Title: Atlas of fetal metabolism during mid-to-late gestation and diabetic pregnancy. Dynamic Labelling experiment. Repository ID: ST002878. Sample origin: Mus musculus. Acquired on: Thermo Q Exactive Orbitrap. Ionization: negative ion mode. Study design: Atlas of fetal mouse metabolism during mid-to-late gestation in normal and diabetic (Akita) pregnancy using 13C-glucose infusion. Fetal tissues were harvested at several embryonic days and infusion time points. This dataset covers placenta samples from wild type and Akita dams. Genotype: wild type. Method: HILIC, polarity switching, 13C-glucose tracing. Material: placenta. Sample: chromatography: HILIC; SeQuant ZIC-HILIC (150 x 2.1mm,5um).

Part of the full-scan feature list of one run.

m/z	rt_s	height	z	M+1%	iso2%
229.052	19	8.5e3	-	-	-
346.844	19	8.1e3	-	-	-
197.080	19	6.2e3	-	-	-
412.816	22	5.4e3	-	-	-
96.921	26	7.2e3	-	-	-
254.102	26	5.7e3	-	-	-
108.020	29	8.5e3	-	-	-
94.982	29	8.1e3	-	-	-
150.029	29	6.9e3	-	-	-
180.988	29	5.6e3	-	-	-
125.899	33	8.1e3	-	-	-
155.081	33	7.5e3	-	-	-
164.045	33	6.6e3	-	-	-
135.066	33	6.1e3	-	-	-
141.065	33	5.5e3	-	-	-
418.183	33	5.4e3	-	-	-
208.933	36	6.5e3	-	-	-
114.935	39	3.6e4	-	-	-
555.822	39	7.4e3	-	-	-
461.060	46	7.9e3	-	-	-
172.991	46	6.6e3	-	-	-
145.085	46	6.6e3	-	-	-
139.075	50	7.5e3	-	-	-
211.107	50	7.4e3	-	-	-
193.049	50	7.3e3	-	-	-
330.170	50	7.0e3	-	-	-
127.013	50	6.5e3	-	-	-
227.127	50	6.1e3	-	-	-
108.020	53	8.8e3	-	-	-
200.940	53	6.4e3	-	-	-
465.832	56	8.7e3	-	-	-
611.953	56	6.3e3	-	-	-
133.922	56	5.8e3	-	-	-
142.049	56	5.3e3	-	-	-
312.913	60	9.6e4	-	-	-
290.028	60	3.7e4	-	-	-
384.874	60	7.8e3	-	-	-
556.792	60	7.2e3	-	-	-
122.023	60	6.5e3	-	-	-
71.012	60	5.9e3	-	-	-
375.867	63	8.8e3	-	-	-
486.989	63	7.0e3	-	-	-
421.017	63	6.9e3	-	-	-
208.041	63	6.5e3	-	-	-
297.045	63	6.4e3	-	-	-
94.028	63	6.3e3	-	-	-
141.029	63	6.0e3	-	-	-
341.177	63	6.0e3	-	-	-
269.928	63	5.8e3	-	-	-
123.044	63	5.7e3	-	-	-
167.052	66	2.2e4	-	-	-
580.810	66	7.1e3	-	-	-
152.045	66	6.9e3	-	-	-
136.039	66	6.8e3	-	-	-
259.105	66	6.8e3	-	-	-
352.002	66	6.1e3	-	-	-
131.035	70	1.1e4	-	-	-
194.117	70	6.0e3	-	-	-
211.951	70	5.7e3	-	-	-
82.973	70	5.6e3	-	-	-
313.013	73	8.2e3	-	-	-
399.882	73	7.3e3	-	-	-
207.049	73	7.2e3	-	-	-
182.930	73	6.6e3	-	-	-
291.910	73	6.5e3	-	-	-
135.066	73	6.0e3	-	-	-
473.280	73	5.8e3	-	-	-
432.813	73	5.5e3	-	-	-
145.050	76	1.5e4	-	-	-
560.808	76	6.5e3	-	-	-
173.956	76	6.5e3	-	-	-
93.971	76	5.5e3	-	-	-
206.948	80	1.5e5	-	-	-
539.911	80	1.0e4	-	-	-
474.845	80	9.2e3	-	-	-
232.923	80	9.0e3	-	-	-
645.875	80	8.8e3	-	-	-
378.984	80	7.9e3	-	-	-
418.977	80	7.7e3	-	-	-
360.886	80	7.6e3	-	-	-
426.857	80	7.5e3	-	-	-
448.839	80	6.7e3	-	-	-
295.905	83	8.1e3	-	-	-
420.168	83	7.3e3	-	-	-
124.039	83	6.4e3	-	-	-
197.080	86	8.1e3	-	-	-
248.972	86	5.9e3	-	-	-
167.052	90	2.2e4	-	-	-
810.526	96	1.3e5	1	60	-
786.526	96	1.1e5	-	-	-
248.079	96	1.0e5	-	-	-
857.514	96	1.0e5	-	-	-
861.546	96	7.6e4	-	-	-
221.080	96	4.2e4	-	-	-
145.982	96	3.9e4	-	-	-
235.133	96	2.8e4	-	-	-
183.137	99	1.5e5	-	-	-
195.137	99	1.0e5	-	-	-
249.148	99	9.6e4	-	-	-
221.153	99	8.6e4	-	-	-
215.164	99	8.1e4	-	-	-
241.143	99	8.0e4	-	-	-
319.227	99	5.6e4	-	-	-
180.925	99	4.3e4	-	-	-
236.104	99	4.2e4	-	-	-
207.138	99	4.0e4	-	-	-
223.133	99	3.3e4	-	-	-
597.302	103	1.4e5	-	-	-
301.156	103	1.3e5	-	-	-
643.286	103	1.3e5	-	-	-
209.153	103	1.3e5	-	-	-
746.510	103	1.1e5	1	63	-
169.122	103	1.1e5	-	-	-
185.117	103	9.4e4	-	-	-
187.132	103	9.4e4	-	-	-
790.534	103	8.1e4	-	-	-
722.510	103	7.1e4	-	-	-
199.132	103	5.3e4	-	-	-
868.565	106	1.7e5	1	35	-
200.128	106	1.7e5	-	-	-
310.310	106	1.5e5	-	-	-
223.027	106	1.4e5	-	-	-
363.216	106	1.4e5	-	-	-
239.058	106	1.4e5	-	-	-
336.326	106	1.4e5	-	-	-
698.554	106	1.1e5	-	-	-
134.893	106	9.5e4	-	-	-
840.535	106	7.4e4	-	-	-
816.535	106	7.1e4	-	-	-
894.582	106	5.7e4	-	-	-
177.090	106	5.4e4	-	-	-
225.148	106	4.7e4	-	-	-
386.180	106	4.6e4	-	-	-
227.164	106	4.5e4	-	-	-
794.551	108	1.8e5	1	45	-
159.101	108	1.5e5	-	-	-
423.273	108	1.4e5	-	-	-
119.049	108	1.4e5	-	-	-
792.536	108	1.4e5	1	44	-
148.951	108	1.3e5	-	-	-
283.190	108	1.3e5	-	-	-
431.132	108	1.3e5	-	-	-
308.259	108	1.2e5	-	-	-
211.132	108	1.2e5	-	-	-
141.090	108	1.0e5	-	-	-
156.101	108	7.8e4	-	-	-
227.127	108	6.0e4	-	-	-
417.177	108	4.9e4	-	-	-
150.888	108	4.3e4	-	-	-
248.894	108	3.3e4	-	-	-
225.112	108	2.7e4	-	-	-
228.159	111	1.7e5	-	-	-
247.133	111	1.5e5	-	-	-
616.468	111	1.4e5	-	-	-
145.085	111	1.3e5	-	-	-
226.180	111	1.2e5	-	-	-
415.138	111	1.1e5	-	-	-
331.190	111	7.8e4	-	-	-
333.206	111	6.7e4	-	-	-
165.018	111	6.3e4	-	-	-
281.174	111	4.2e4	-	-	-
211.096	111	3.3e4	-	-	-
139.075	111	2.4e4	-	-	-
134.059	114	1.5e5	-	-	-
151.038	114	8.0e4	-	-	-
183.101	114	7.4e4	-	-	-
365.231	114	6.6e4	-	-	-
269.174	114	6.1e4	-	-	-
199.096	114	5.9e4	-	-	-
127.075	114	5.5e4	-	-	-
267.159	114	4.7e4	-	-	-
153.090	114	3.2e4	-	-	-
228.203	117	1.8e5	-	-	-
157.085	117	1.7e5	-	-	-
214.143	117	1.6e5	-	-	-
160.096	117	1.4e5	-	-	-
170.081	117	1.1e5	-	-	-
112.984	117	9.8e4	-	-	-
381.202	117	8.9e4	-	-	-
155.070	117	7.9e4	-	-	-
99.044	117	7.3e4	-	-	-
482.117	117	6.6e4	-	-	-
187.096	117	5.3e4	-	-	-
113.059	117	4.7e4	-	-	-
169.085	117	4.3e4	-	-	-
213.076	117	2.7e4	-	-	-
136.039	120	1.2e5	-	-	-
265.118	120	1.1e5	-	-	-
347.221	120	7.2e4	-	-	-
226.107	120	2.3e4	-	-	-
469.098	124	1.3e5	-	-	-
201.112	124	1.2e5	-	-	-
451.088	124	1.2e5	-	-	-
188.091	124	1.1e5	-	-	-
156.065	124	1.1e5	-	-	-
152.070	124	7.3e4	-	-	-
188.034	124	6.2e4	-	-	-
237.090	124	4.6e4	-	-	-
201.075	124	4.1e4	-	-	-
189.075	124	3.4e4	-	-	-
